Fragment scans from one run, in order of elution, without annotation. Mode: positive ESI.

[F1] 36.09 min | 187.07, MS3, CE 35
69.848:100 140.910:2 158.763:2 168.388:1 169.104:1

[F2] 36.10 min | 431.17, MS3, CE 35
300.153:2 302.326:4 314.002:41 342.125:100 385.208:9 387.171:1 413.204:17

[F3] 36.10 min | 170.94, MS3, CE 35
71.925:2 142.948:100

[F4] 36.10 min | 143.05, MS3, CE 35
71.948:100 72.661:2 100.205:3 114.698:29 140.750:2

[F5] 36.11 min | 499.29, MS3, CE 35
146.302:6 235.090:18 246.891:9 253.206:100

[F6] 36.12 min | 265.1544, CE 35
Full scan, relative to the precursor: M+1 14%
120.025:1 166.006:100 219.123:8 247.006:7

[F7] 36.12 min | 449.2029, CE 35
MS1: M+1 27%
187.037:100 239.068:2 263.203:3 267.079:1 279.149:13 280.223:2 284.106:1 292.167:2 318.182:2 333.881:1 340.349:5 342.018:3 346.255:2 347.049:1 350.331:1 360.091:11 364.046:1 368.652:1 384.309:1 412.241:2 414.874:1 430.239:11 431.191:61 432.166:1 439.867:7 440.697:1

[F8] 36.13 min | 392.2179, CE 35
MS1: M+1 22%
166.015:3 182.160:2 183.127:38 199.066:6 211.116:100 227.071:26 243.052:2 245.139:2 277.027:3 279.124:11 295.261:5 374.171:13 383.394:1

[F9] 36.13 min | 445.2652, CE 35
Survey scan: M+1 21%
147.832:3 184.990:9 213.146:3 217.092:2 242.178:1 243.183:2 253.158:15 261.130:100 268.120:1 298.109:44 310.200:1 313.181:2 314.112:2 327.218:2 328.244:1 354.905:2 356.184:1 392.137:2 399.275:2 400.407:4 409.307:4 410.235:2 426.427:6 427.362:17 429.170:1 435.657:5 436.395:2 438.379:1

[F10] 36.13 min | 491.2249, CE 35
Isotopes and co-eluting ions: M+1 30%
211.184:1 211.986:2 229.066:7 245.125:1 263.106:100 309.076:1 326.206:7 341.218:2 359.061:1 377.330:3 384.300:3 445.417:2 446.155:1 455.037:2 456.328:4 457.336:10 472.323:3 473.419:11 474.253:37 481.832:3 482.948:2

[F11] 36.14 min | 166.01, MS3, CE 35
119.972:100 148.381:4 149.023:10

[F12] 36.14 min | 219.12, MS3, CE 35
72.075:7 120.079:100 147.794:3 190.978:16

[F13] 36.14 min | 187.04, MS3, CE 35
69.851:100 140.936:5 169.304:5

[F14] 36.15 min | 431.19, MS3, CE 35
205.140:3 284.142:3 314.102:32 332.009:1 342.057:100 360.550:1 403.237:1 413.239:12

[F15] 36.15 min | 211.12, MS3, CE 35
183.138:100

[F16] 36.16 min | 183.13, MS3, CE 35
69.962:100 85.999:15 114.047:10

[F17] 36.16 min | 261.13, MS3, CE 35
85.916:6 101.849:1 129.863:6 147.991:100 215.049:3 226.119:3 243.154:22

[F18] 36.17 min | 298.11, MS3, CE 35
156.895:2 185.037:73 253.175:100 277.493:2

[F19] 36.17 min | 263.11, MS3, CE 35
166.098:55 182.388:24 217.297:37 223.911:30 245.116:100

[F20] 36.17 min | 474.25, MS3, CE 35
195.103:5 211.626:2 217.249:2 245.100:1 246.021:1 263.139:52 281.216:3 292.178:12 309.112:65 310.218:8 439.509:2 440.222:6 446.202:74 456.334:23 457.305:100

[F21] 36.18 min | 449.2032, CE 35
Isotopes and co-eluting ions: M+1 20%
187.021:100 239.202:3 263.209:2 267.033:3 279.179:18 280.257:3 284.156:1 292.117:4 293.214:1 334.267:2 340.076:2 342.017:2 346.333:1 351.845:1 360.096:9 364.282:1 384.362:1 403.041:1 412.174:1 428.090:1 430.341:10 431.218:57 432.145:3 439.749:3 440.530:1

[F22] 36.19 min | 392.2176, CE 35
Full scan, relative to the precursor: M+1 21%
166.055:2 182.116:1 183.065:32 199.158:8 211.091:100 227.072:33 243.102:6 277.118:3 279.111:7 295.191:6 374.196:19

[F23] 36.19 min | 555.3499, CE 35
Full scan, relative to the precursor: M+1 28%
227.159:3 244.102:100 343.209:18 518.495:1 536.430:1 537.348:3 538.328:1 545.752:1

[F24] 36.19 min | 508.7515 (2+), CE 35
159.092:2 214.130:3 263.252:3 284.050:25 301.125:26 302.114:2 348.218:2 358.810:8 376.251:8 377.281:2 426.351:2 454.249:3 473.232:2 490.298:3 491.279:9 492.065:14 499.435:4 500.341:31 501.041:3 619.444:2 672.116:1 699.575:1 716.427:100 717.466:19 737.394:3 754.272:4 830.184:2 841.383:5

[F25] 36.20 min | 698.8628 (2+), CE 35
288.190:3 313.091:6 468.396:3 496.251:7 534.318:5 542.923:35 543.618:7 583.159:4 589.653:3 591.137:11 592.006:3 600.077:100 624.765:5 633.441:14 649.529:3 680.359:7 681.580:11 689.669:3 758.748:3 872.553:4 873.468:3 987.646:3 1067.597:3 1084.600:42 1085.662:18 1109.448:3 1198.684:6 1308.793:3

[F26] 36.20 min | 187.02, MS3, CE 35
69.950:100 141.026:5 158.939:1 169.163:4

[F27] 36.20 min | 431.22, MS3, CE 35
168.957:1 188.566:1 245.116:2 262.193:1 283.998:2 300.278:2 314.043:39 342.059:100 385.089:6 403.361:6 413.294:14

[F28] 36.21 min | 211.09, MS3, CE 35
69.975:1 183.127:100

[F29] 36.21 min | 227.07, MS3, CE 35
66.809:1 69.919:8 157.987:1 199.115:100

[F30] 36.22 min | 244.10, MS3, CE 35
100.996:2 129.969:13 147.009:100 198.214:2 226.117:9 227.154:77

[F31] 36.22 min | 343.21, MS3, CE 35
100.743:1 130.014:9 146.945:16 169.151:4 197.081:34 211.052:1 227.078:2 244.155:100 325.357:1 326.318:18

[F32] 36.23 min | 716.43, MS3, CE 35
208.508:2 212.006:2 243.120:7 291.243:4 305.307:2 308.220:2 309.330:2 322.726:3 323.400:2 326.119:17 340.173:2 350.147:5 367.222:4 368.152:6 373.455:3 401.423:2 419.426:9 420.392:36 436.391:13 437.345:20 454.265:100 505.462:4 533.407:5 551.283:3 629.147:4 680.450:4 698.814:13 699.537:25

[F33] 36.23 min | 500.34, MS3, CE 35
212.054:3 228.958:3 242.836:5 263.241:9 284.118:11 301.287:3 358.631:14 364.174:5 369.659:3 376.204:7 378.128:4 381.057:7 391.388:8 395.182:5 403.631:7 409.139:3 418.073:12 426.882:4 451.546:4 454.302:6 460.198:6 475.365:9 483.239:58 483.977:4 486.225:8 491.797:100 492.461:7 493.606:3

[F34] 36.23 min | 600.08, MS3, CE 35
194.944:4 212.009:4 288.356:6 309.140:4 309.943:2 328.157:2 401.356:3 423.548:3 441.461:4 494.484:10 496.271:3 508.721:2 515.463:6 516.520:2 517.504:6 525.889:10 534.282:30 535.059:3 542.943:100 543.722:13 552.403:4 574.013:6 574.867:9 582.645:44 583.539:27 584.272:3 591.181:82 592.029:11

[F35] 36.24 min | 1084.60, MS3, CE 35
369.192:4 542.323:3 570.403:3 633.472:3 645.517:4 724.408:3 741.732:2 758.400:3 759.532:6 763.391:2 780.572:2 814.669:3 838.372:3 855.641:17 872.597:100 873.265:3 894.695:3 924.716:3 925.415:3 953.416:10 954.506:3 969.527:5 970.616:2 971.639:22 987.521:4 1021.638:2 1066.565:41 1067.594:30

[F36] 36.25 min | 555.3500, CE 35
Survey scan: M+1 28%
227.176:4 244.077:100 343.227:20 409.341:2 537.270:3 545.354:2

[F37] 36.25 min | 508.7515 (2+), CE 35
159.161:2 170.104:2 214.233:3 263.181:2 284.153:25 301.111:26 302.177:2 330.178:2 358.973:8 376.261:5 416.001:2 426.046:2 454.190:3 483.407:2 490.295:3 491.649:22 492.449:4 499.220:2 500.289:22 500.982:3 609.385:2 619.336:2 626.598:2 716.437:100 717.469:27 737.411:3 754.253:3 841.412:3

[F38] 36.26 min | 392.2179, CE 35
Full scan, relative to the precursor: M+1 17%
166.093:7 183.125:33 199.159:14 211.072:100 227.033:74 243.049:10 244.995:1 277.181:10 279.132:6 295.234:7 374.215:25 383.301:1

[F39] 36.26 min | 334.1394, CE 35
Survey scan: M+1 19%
116.012:2 119.984:1 140.978:4 166.060:5 168.952:18 219.080:3 263.107:10 316.153:100

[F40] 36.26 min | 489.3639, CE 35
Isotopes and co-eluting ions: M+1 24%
201.172:10 243.170:16 245.025:37 247.292:20 261.242:11 262.197:18 312.096:16 314.107:13 324.188:13 330.189:23 338.266:11 340.167:33 341.328:21 342.183:24 357.660:29 358.283:100 372.230:10 376.181:17 397.454:14 400.338:7 403.713:8 415.388:10 425.232:29 443.402:11 453.361:33 471.318:67 472.404:13 480.453:34

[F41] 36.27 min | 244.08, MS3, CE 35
100.950:1 115.954:1 129.123:1 129.988:9 147.009:100 198.159:2 199.220:2 209.017:2 226.174:9 227.090:94

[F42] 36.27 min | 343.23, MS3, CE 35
130.074:3 147.060:13 159.629:1 169.081:2 197.014:29 244.160:100 326.263:7

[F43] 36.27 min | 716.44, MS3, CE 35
212.074:3 225.028:3 226.134:3 243.110:11 308.074:3 322.411:1 326.057:12 340.123:4 350.326:3 357.377:5 367.181:3 368.286:12 391.436:3 418.279:2 419.189:6 420.386:35 436.272:7 437.216:17 454.379:100 505.448:7 551.329:4 602.363:2 612.366:2 629.443:5 680.808:1 698.447:8 699.443:24 700.543:2

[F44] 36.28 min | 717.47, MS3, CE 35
226.762:7 309.907:4 323.079:4 326.293:31 327.298:16 340.587:5 341.315:14 352.077:10 358.477:9 367.216:4 369.363:5 391.334:6 419.645:5 420.298:50 421.402:6 436.390:11 437.266:27 438.475:15 454.327:94 455.349:100 488.331:6 505.507:26 513.616:10 534.627:6 620.271:14 682.588:11 699.471:73 700.322:28

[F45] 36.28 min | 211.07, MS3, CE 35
183.148:100

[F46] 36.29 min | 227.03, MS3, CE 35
69.921:6 128.517:1 157.903:2 183.114:1 199.150:100

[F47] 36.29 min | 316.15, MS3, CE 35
129.953:57 159.050:2 169.120:2 188.040:7 198.964:4 205.004:24 255.026:2 270.138:57 271.295:1 280.116:40 288.161:2 298.087:100

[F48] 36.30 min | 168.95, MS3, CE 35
70.038:3 125.924:2 141.022:100

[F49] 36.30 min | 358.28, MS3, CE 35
166.752:28 198.216:16 243.125:33 245.095:42 312.420:6 313.253:6 330.219:38 340.150:100 341.026:38

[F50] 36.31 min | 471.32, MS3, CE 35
180.613:17 187.302:8 203.217:5 257.857:27 339.167:9 340.215:50 341.089:8 356.223:6 358.317:40 372.096:3 398.399:4 400.367:9 422.689:5 425.300:16 428.328:10 453.301:100 454.395:7

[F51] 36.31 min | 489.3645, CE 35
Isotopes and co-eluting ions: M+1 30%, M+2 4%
227.963:32 229.097:12 243.277:9 245.228:32 247.069:21 261.102:28 262.254:21 313.885:11 324.193:16 325.288:9 330.356:20 340.153:17 341.238:39 342.243:100 358.194:77 362.219:8 370.365:8 376.321:18 397.881:7 415.417:7 425.306:23 443.170:10 445.516:7 471.275:76 472.046:21 477.153:14 480.265:47 480.941:22

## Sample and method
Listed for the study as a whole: food metagenome, blank sample
MS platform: LTQ-FT (Thermo Fisher Scientific)
Sample: food: Natto; organism: food metagenome
Dataset: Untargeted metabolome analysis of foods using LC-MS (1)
